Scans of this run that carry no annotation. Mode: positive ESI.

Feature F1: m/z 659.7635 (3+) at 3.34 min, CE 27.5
137.060 4, 155.071 6, 175.097 5, 177.112 20, 239.149 3, 243.122 4, 262.142 3, 283.178 3, 283.264 31, 307.512 3,
309.280 100, 309.315 6, 310.282 17, 394.504 3, 506.014 4, 1292.394 4, 1544.459 6, 1814.939 5

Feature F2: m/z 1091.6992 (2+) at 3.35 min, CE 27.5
155.070 5, 177.113 9, 184.074 15, 309.279 100, 310.283 36, 365.310 8, 396.470 7, 473.843 7, 485.264 55, 510.272 11,
511.280 61, 522.360 12, 544.340 46, 570.357 53, 1044.135 8, 1352.301 8

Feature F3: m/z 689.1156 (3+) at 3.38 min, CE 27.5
155.070 3, 175.097 3, 177.113 14, 195.123 2, 221.139 3, 239.149 3, 243.124 2, 265.253 2, 283.177 4, 283.264 2,
309.280 100, 310.283 11, 327.202 4, 331.176 2, 371.227 2, 415.257 2, 419.229 2, 503.307 2

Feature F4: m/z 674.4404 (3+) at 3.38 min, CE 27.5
155.070 3, 175.096 3, 177.113 16, 184.074 8, 221.139 3, 239.150 4, 265.252 3, 283.176 4, 283.263 10, 309.280 100,
310.283 21, 327.203 4, 371.227 3, 415.257 2, 419.227 3, 463.257 2, 1757.600 2, 2012.768 2

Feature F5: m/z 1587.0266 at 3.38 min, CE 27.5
146.981 4, 155.886 1, 209.078 1, 308.908 2, 316.883 1, 324.684 2, 339.289 3, 357.051 2, 433.479 2, 485.215 1,
485.266 100, 485.338 2, 486.275 2, 536.375 3, 544.339 84, 1317.787 2, 1396.809 2, 1460.613 2

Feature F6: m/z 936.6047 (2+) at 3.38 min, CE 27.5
131.070 3, 133.086 37, 137.060 2, 155.070 2, 175.096 2, 177.113 12, 199.097 2, 221.138 2, 243.124 2, 283.176 3,
309.280 100, 310.282 4, 327.202 2, 331.176 2, 353.309 2, 375.202 2, 419.228 2, 463.256 2

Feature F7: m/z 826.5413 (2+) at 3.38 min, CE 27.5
131.071 7, 133.086 72, 137.060 4, 155.071 5, 175.097 4, 177.113 23, 199.097 5, 221.139 3, 239.149 6, 243.123 3,
283.175 7, 287.150 4, 309.279 100, 310.283 8, 327.203 5, 331.177 4, 375.204 4, 419.230 3

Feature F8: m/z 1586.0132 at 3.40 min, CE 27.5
114.207 14, 120.132 15, 126.681 14, 155.547 17, 158.946 19, 249.582 23, 249.968 25, 287.613 23, 307.800 26, 470.047 31,
485.268 100, 544.342 57, 636.035 34, 745.959 30, 847.773 32, 1100.899 40

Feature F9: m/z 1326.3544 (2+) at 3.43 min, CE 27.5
194.580 8, 223.579 7, 272.406 7, 309.279 12, 324.100 8, 395.793 8, 485.266 79, 486.268 18, 544.340 100, 545.346 18,
610.212 9, 626.326 10, 833.191 10, 1217.575 11, 2373.230 12

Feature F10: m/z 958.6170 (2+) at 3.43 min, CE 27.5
133.086 32, 134.089 2, 137.059 2, 155.070 2, 175.096 1, 177.113 10, 221.138 2, 239.150 2, 283.177 2, 287.149 1,
309.280 100, 310.283 18, 327.201 2, 353.306 2, 371.228 2, 375.204 1, 419.230 2, 463.256 2

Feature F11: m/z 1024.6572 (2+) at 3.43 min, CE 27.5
177.113 12, 184.074 5, 283.177 2, 309.280 100, 310.284 4, 327.199 2, 353.305 2, 485.266 14, 486.267 11, 496.342 5,
496.534 2, 529.401 5, 535.976 2, 544.340 9, 545.344 14, 883.792 2, 1416.127 2, 1618.340 2

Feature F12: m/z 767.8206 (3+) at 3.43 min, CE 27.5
177.114 13, 270.764 9, 275.203 9, 301.555 8, 309.279 100, 310.282 18, 311.294 14, 563.087 11, 935.580 13, 1033.648 12,
1098.325 11, 1358.541 13

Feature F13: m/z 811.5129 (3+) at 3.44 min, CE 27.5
177.113 7, 184.073 5, 188.496 4, 269.937 4, 276.022 4, 283.177 7, 283.266 4, 287.147 5, 309.280 100, 310.284 15,
331.178 7, 451.127 5, 505.623 5, 510.400 5, 553.936 6, 828.420 6

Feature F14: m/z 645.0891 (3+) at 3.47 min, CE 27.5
133.086 40, 137.060 4, 155.070 5, 163.045 2, 173.214 3, 175.097 3, 177.112 14, 222.348 4, 283.178 4, 283.263 8,
309.280 100, 310.284 18, 1013.188 5, 1543.634 5

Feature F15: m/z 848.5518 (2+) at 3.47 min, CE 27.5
131.070 3, 133.086 44, 137.059 3, 155.070 3, 175.097 2, 177.113 13, 199.096 2, 221.138 2, 239.149 3, 283.176 3,
287.150 2, 309.279 100, 310.283 3, 327.201 3, 371.229 2, 375.203 3, 419.227 2, 463.255 2

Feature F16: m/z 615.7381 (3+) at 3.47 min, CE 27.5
133.086 46, 142.585 10, 157.665 15, 177.112 16, 190.459 12, 268.362 16, 292.453 15, 309.279 100, 310.285 21, 369.597 19,
495.664 21, 557.168 34, 805.330 24

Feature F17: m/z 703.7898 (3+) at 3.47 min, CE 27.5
155.070 3, 175.097 2, 177.113 12, 195.122 2, 221.139 3, 239.149 2, 265.253 2, 283.176 3, 283.265 2, 287.149 2,
309.279 100, 310.283 11, 327.203 2, 371.228 3, 375.203 2, 415.255 2, 547.334 2, 1110.974 2

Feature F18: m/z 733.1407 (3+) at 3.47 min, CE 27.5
155.070 3, 177.112 13, 195.123 2, 221.138 4, 239.150 3, 243.123 2, 283.177 3, 309.279 100, 310.283 9, 327.203 3,
371.230 3, 375.204 2, 415.257 2, 459.285 2, 547.328 2, 660.742 2, 996.779 2, 1093.191 2

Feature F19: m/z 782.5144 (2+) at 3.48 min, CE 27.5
111.045 8, 113.059 6, 131.071 8, 133.086 100, 137.060 7, 155.071 9, 175.096 7, 177.113 31, 195.123 6, 199.097 6,
221.139 6, 239.149 10, 283.175 9, 287.149 6, 309.279 100, 310.283 7, 331.176 6, 375.203 5

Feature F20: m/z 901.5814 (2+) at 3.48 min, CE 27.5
133.086 24, 144.858 4, 155.070 3, 175.097 4, 177.112 9, 184.074 3, 283.264 100, 284.266 6, 376.686 5, 411.326 5,
415.259 4, 520.395 5, 1276.103 6

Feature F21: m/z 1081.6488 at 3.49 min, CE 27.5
91.950 63, 104.107 100, 132.921 11, 257.095 15, 485.266 19, 501.241 14, 585.401 12, 648.468 12, 855.128 13

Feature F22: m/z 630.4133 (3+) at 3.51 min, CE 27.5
133.086 37, 155.071 5, 177.112 16, 188.274 4, 199.096 4, 309.280 100, 310.284 9, 548.164 6, 596.172 6, 1112.897 6,
1430.920 7, 1627.634 6

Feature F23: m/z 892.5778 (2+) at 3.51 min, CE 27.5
131.071 3, 133.086 31, 137.060 2, 155.071 3, 175.097 2, 177.113 10, 199.097 2, 221.139 2, 239.149 3, 283.177 3,
309.280 100, 310.283 19, 327.201 2, 331.177 2, 371.229 2, 375.202 2, 419.228 3, 463.255 2

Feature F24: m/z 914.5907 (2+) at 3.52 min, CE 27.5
131.071 3, 133.086 30, 134.090 2, 137.060 2, 155.071 3, 175.097 2, 177.113 10, 221.139 2, 239.149 2, 283.176 3,
287.150 1, 309.280 100, 310.283 18, 327.202 3, 375.201 2, 419.230 2, 463.258 2, 507.283 2

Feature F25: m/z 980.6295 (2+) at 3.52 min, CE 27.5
137.059 2, 155.070 2, 157.086 1, 175.098 1, 177.113 8, 181.087 1, 199.097 1, 200.905 1, 239.150 1, 243.122 1,
260.726 1, 283.176 3, 287.151 2, 309.279 100, 310.285 3, 344.820 2, 375.202 2, 1844.195 2

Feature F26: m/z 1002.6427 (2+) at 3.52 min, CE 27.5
155.070 2, 156.639 2, 157.086 2, 177.113 12, 189.120 1, 197.277 2, 309.280 100, 309.315 4, 310.283 15, 314.953 2,
327.205 3, 331.177 3, 576.890 2, 694.222 2, 747.196 2, 816.130 3, 1618.893 3

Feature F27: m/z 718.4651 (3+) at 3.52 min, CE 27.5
155.071 2, 175.096 3, 177.113 14, 184.073 2, 195.123 2, 221.139 3, 239.149 2, 283.177 4, 287.150 2, 309.280 100,
310.283 19, 327.200 3, 371.228 3, 415.255 2, 419.230 2, 459.283 2, 507.290 2, 1314.773 2

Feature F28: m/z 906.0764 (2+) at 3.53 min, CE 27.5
131.071 3, 133.086 30, 137.061 2, 155.071 2, 175.098 3, 177.113 9, 187.746 2, 192.806 2, 305.238 2, 309.280 100,
310.253 2, 310.285 7, 321.449 2, 415.253 2, 477.001 2, 492.341 2, 666.730 2, 1159.685 3

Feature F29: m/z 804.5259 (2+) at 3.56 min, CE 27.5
111.044 3, 113.060 2, 131.071 4, 133.086 37, 137.060 3, 155.071 4, 177.113 13, 199.097 2, 221.139 2, 239.150 3,
243.124 3, 283.176 2, 287.150 3, 309.280 100, 310.282 5, 327.203 2, 331.175 3, 419.230 3

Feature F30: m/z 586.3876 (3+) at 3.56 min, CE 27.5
133.086 6, 146.312 4, 149.460 4, 154.624 4, 200.543 5, 309.280 20, 322.133 6, 527.255 100, 601.830 6, 666.456 6,
1442.835 8

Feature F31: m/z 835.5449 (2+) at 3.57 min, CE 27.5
115.275 2, 133.086 29, 137.060 4, 153.839 3, 155.071 5, 165.342 3, 177.112 11, 178.117 3, 243.124 4, 258.109 4,
283.233 4, 283.264 100, 283.294 8, 309.280 8, 454.326 5, 494.422 4, 612.691 5, 1044.089 5

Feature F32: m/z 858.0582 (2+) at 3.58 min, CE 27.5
133.086 25, 134.089 3, 177.113 7, 179.942 4, 183.800 3, 198.221 4, 210.304 4, 283.264 100, 283.295 3, 284.268 24,
284.943 4, 298.499 4, 309.280 8, 316.427 5, 338.315 4, 638.572 5, 1261.989 6

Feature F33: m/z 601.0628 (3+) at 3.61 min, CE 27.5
133.086 43, 177.112 20, 309.280 100, 310.282 19, 417.392 22, 496.694 18

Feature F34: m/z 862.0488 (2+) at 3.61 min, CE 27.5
131.070 2, 132.029 1, 133.086 30, 134.910 1, 135.116 2, 137.060 1, 154.311 1, 155.071 4, 163.393 1, 175.098 2,
177.112 7, 287.151 2, 302.811 2, 309.279 100, 310.283 3, 327.203 3, 475.070 2, 531.756 3

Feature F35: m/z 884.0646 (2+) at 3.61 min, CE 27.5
131.071 2, 133.086 26, 133.096 4, 154.525 2, 175.096 4, 177.112 10, 251.592 3, 278.186 3, 282.326 3, 309.280 100,
310.282 5, 386.765 3, 479.105 4, 582.335 4, 589.508 4, 1662.122 4

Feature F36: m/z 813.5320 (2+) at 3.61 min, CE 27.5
117.788 2, 133.086 25, 137.060 4, 160.361 3, 177.112 12, 231.421 4, 249.704 5, 283.236 8, 283.264 100, 309.281 8,
382.011 4, 637.163 5, 986.674 5, 1206.406 6

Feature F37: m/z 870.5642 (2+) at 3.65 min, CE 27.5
131.070 2, 133.086 27, 137.060 2, 155.071 2, 175.097 2, 177.113 9, 239.150 1, 243.123 2, 283.176 3, 287.150 2,
309.280 100, 310.284 4, 327.203 2, 331.174 1, 375.203 2, 419.232 2, 463.256 2, 1391.864 1

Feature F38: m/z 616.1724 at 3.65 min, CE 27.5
61.907 1, 89.060 2, 91.948 2, 91.954 2, 114.119 1, 133.087 1, 285.113 1, 309.279 1, 364.380 1, 441.726 1,
498.144 1, 543.159 1, 557.078 1, 557.165 30, 616.179 100

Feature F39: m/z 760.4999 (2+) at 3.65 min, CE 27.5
111.045 5, 113.060 4, 131.071 5, 133.086 46, 135.117 3, 137.060 4, 155.071 4, 175.097 3, 177.113 14, 199.097 3,
239.149 4, 243.123 3, 283.177 4, 287.150 3, 309.280 100, 310.282 6, 331.177 3, 375.203 4

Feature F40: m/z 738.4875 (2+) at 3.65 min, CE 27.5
111.045 7, 113.060 3, 121.102 3, 131.071 6, 133.086 52, 137.060 5, 155.071 5, 175.097 3, 177.113 15, 195.123 4,
199.097 4, 243.123 4, 283.176 3, 287.149 5, 309.280 100, 310.282 5, 331.175 3, 375.202 4

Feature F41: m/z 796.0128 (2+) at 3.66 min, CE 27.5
111.044 2, 131.070 4, 133.086 31, 137.060 2, 155.070 3, 175.096 3, 177.113 9, 239.149 3, 243.124 2, 283.177 2,
287.149 3, 309.280 100, 310.283 3, 331.176 2, 375.203 2, 419.230 2, 788.280 2, 1347.844 2

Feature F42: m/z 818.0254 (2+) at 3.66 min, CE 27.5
113.059 2, 121.101 2, 131.070 2, 133.086 34, 155.071 3, 175.096 2, 177.113 10, 195.123 1, 243.123 2, 283.177 3,
287.151 3, 309.280 100, 310.283 6, 327.205 2, 379.628 1, 419.232 2, 450.833 2, 1021.343 2

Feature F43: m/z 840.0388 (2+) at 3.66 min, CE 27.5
131.070 2, 133.086 31, 137.060 3, 155.071 3, 169.499 2, 177.112 7, 179.211 2, 195.123 2, 221.139 3, 239.148 3,
309.280 100, 310.284 7, 327.201 3, 372.171 2, 527.412 2, 528.859 2, 876.033 3

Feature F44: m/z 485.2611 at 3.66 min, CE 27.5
64.989 14, 91.949 27, 91.955 25, 101.961 14, 104.107 55, 105.111 43, 146.982 49, 198.049 15, 260.141 15, 339.292 19,
431.741 17, 457.939 16, 485.263 100

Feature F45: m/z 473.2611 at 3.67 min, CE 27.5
91.952 38, 143.938 18, 146.983 44, 237.947 18, 260.076 19, 316.048 20, 323.100 16, 473.266 100

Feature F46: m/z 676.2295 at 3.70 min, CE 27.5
184.074 1, 557.166 11, 616.179 100, 657.208 2

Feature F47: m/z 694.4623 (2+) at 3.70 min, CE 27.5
133.086 42, 135.118 6, 155.071 5, 175.097 5, 177.113 17, 184.074 7, 195.124 6, 199.098 5, 243.123 4, 268.821 4,
287.152 4, 309.280 100, 310.283 7, 398.366 4, 589.831 4, 821.957 5, 1164.646 5, 1299.431 5

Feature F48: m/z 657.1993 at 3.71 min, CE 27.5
91.949 1, 91.955 1, 557.166 12, 616.179 100, 657.205 2

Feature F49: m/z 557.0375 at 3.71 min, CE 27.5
66.029 9, 69.032 8, 91.950 18, 104.107 100, 140.888 10, 141.016 10, 142.859 10, 177.999 11, 181.044 10, 184.075 12,
249.240 10, 426.967 10

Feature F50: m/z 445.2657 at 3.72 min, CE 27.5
78.869 34, 89.940 32, 91.058 47, 91.948 69, 91.953 75, 114.947 33, 183.147 37, 445.269 100

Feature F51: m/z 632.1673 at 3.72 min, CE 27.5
51.053 12, 91.950 29, 91.955 19, 238.279 18, 572.153 37, 573.165 26, 614.162 59, 632.173 100

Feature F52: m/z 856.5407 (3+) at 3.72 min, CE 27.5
194.156 29, 309.281 63, 311.295 100, 676.215 46, 960.543 42, 2515.698 56

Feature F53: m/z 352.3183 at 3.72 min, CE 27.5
58.021 49, 63.042 51, 91.952 67, 95.086 100, 107.148 49, 129.116 51, 198.177 54, 251.267 59, 293.180 54, 323.391 58,
335.294 79

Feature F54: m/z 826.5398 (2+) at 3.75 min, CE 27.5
131.070 3, 133.086 31, 134.089 2, 137.060 3, 155.070 3, 175.097 2, 177.113 8, 239.149 2, 243.123 2, 283.176 3,
287.149 3, 309.280 100, 310.283 21, 311.295 3, 327.204 2, 331.176 2, 375.203 2, 419.229 2

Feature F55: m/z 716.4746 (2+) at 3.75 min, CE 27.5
99.045 3, 109.101 3, 111.044 4, 113.060 4, 133.086 39, 137.061 4, 155.071 5, 175.096 4, 177.113 10, 184.075 4,
199.098 3, 243.124 4, 265.254 3, 283.176 4, 309.279 100, 310.284 4, 331.179 3, 375.203 3

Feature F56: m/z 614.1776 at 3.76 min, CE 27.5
72.875 3, 91.950 6, 120.104 3, 240.206 4, 555.168 28, 614.184 100

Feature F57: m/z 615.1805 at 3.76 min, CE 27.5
52.068 6, 53.055 7, 91.953 27, 139.077 8, 177.219 9, 210.168 9, 306.967 8, 490.680 10, 556.175 29, 590.499 11,
599.999 9, 615.185 100

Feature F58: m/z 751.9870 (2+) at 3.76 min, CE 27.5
111.045 6, 125.060 3, 129.211 3, 129.441 2, 131.071 4, 133.086 41, 137.060 6, 155.071 5, 177.113 11, 183.654 2,
184.074 4, 287.149 3, 309.279 100, 310.283 6, 332.034 3, 332.179 3, 945.163 3, 1029.498 2

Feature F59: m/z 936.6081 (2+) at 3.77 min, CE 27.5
133.086 43, 140.785 7, 142.108 7, 158.416 7, 177.113 20, 243.154 10, 244.816 9, 309.279 100, 679.655 12, 1103.272 14,
1321.604 15, 1323.339 14

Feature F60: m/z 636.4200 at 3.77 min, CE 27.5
86.097 3, 91.948 4, 91.953 9, 104.107 4, 179.812 3, 184.074 100, 412.122 4, 417.194 3

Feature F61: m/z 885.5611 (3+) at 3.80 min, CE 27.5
232.766 10, 259.636 9, 309.281 41, 311.295 100, 312.300 22, 341.206 11, 387.212 10, 438.058 12, 1754.368 15

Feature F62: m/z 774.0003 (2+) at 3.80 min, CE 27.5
127.823 3, 131.070 4, 133.086 40, 144.233 3, 176.230 4, 177.112 14, 184.074 7, 205.608 4, 309.280 100, 310.283 16,
311.295 5, 314.582 5, 366.226 6

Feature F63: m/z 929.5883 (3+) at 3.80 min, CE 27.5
219.010 15, 280.501 14, 282.214 17, 283.547 16, 305.268 14, 309.280 48, 311.295 100, 323.260 17, 352.511 18, 374.639 16,
487.285 20, 546.358 25, 714.836 24, 862.704 19, 909.628 23, 1708.891 25

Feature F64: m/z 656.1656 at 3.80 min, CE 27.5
75.875 24, 89.060 58, 91.951 56, 94.085 26, 146.983 51, 152.848 28, 166.872 25, 347.197 30, 361.867 26, 487.277 41,
521.139 61, 615.184 100

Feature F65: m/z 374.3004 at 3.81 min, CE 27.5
64.885 4, 73.047 8, 85.987 4, 85.992 4, 86.048 3, 91.058 26, 91.953 11, 92.057 4, 114.074 5, 220.951 4,
264.007 5, 286.010 11, 356.074 14, 358.066 5, 374.304 100

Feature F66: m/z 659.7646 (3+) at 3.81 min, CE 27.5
218.621 6, 224.677 6, 264.037 6, 294.297 5, 329.827 7, 443.042 7, 535.093 8, 547.360 13, 555.280 7, 618.185 100,
619.190 11

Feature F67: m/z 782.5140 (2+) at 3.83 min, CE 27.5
111.044 3, 113.060 2, 121.101 2, 131.070 5, 133.086 34, 155.070 4, 177.112 11, 184.074 17, 222.439 2, 239.149 3,
287.151 4, 307.266 5, 309.280 100, 309.310 2, 310.283 4, 311.296 5, 821.351 4, 1142.053 4

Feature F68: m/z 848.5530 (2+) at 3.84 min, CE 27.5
117.091 3, 118.523 3, 123.328 2, 133.086 39, 137.060 4, 177.113 13, 178.505 3, 190.403 4, 216.452 4, 241.614 4,
309.280 100, 696.412 5, 797.923 5, 1614.014 6

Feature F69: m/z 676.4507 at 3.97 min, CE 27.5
64.982 2, 71.047 1, 86.097 2, 89.060 2, 91.949 4, 184.074 100, 557.164 6, 601.452 2, 616.179 51

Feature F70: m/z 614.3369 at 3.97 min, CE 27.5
52.942 9, 91.953 39, 94.903 11, 104.107 100, 175.011 12, 211.873 13, 357.734 13, 487.281 83, 546.356 19, 555.171 11

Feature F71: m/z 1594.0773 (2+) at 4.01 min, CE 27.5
341.306 1, 487.281 66, 488.284 20, 538.389 5, 539.393 2, 546.355 100, 547.358 37, 548.360 1, 627.478 1, 1069.722 10,
1070.725 9, 1071.729 1

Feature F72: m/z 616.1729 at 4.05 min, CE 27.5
91.950 13, 104.108 3, 149.192 2, 276.029 2, 362.037 2, 383.909 2, 545.002 3, 557.166 32, 616.179 100

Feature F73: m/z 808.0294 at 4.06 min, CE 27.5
60.893 27, 89.060 100, 91.949 52, 104.108 51, 133.087 41, 184.074 40, 212.965 33, 309.278 33, 453.409 31, 545.220 31,
648.345 36

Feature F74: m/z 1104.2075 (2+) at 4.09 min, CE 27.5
231.900 2, 252.324 2, 267.810 2, 276.211 2, 416.620 2, 482.102 2, 487.281 82, 488.287 13, 546.355 100, 547.359 19,
569.938 2, 656.927 2, 808.389 3, 1040.102 3, 1069.727 6, 1070.725 4, 1599.743 3, 2024.933 4

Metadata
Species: Mus musculus
Acquired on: Thermo Q Exactive Orbitrap
Medium: linoleic acid-enriched diet
Treatment: vehicle
Material: blood plasma
This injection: chromatography: Reversed phase; Thermo Acclaim C30 (150 x 2.1mm,3um); diet: LA; sample source: Plasma
Project: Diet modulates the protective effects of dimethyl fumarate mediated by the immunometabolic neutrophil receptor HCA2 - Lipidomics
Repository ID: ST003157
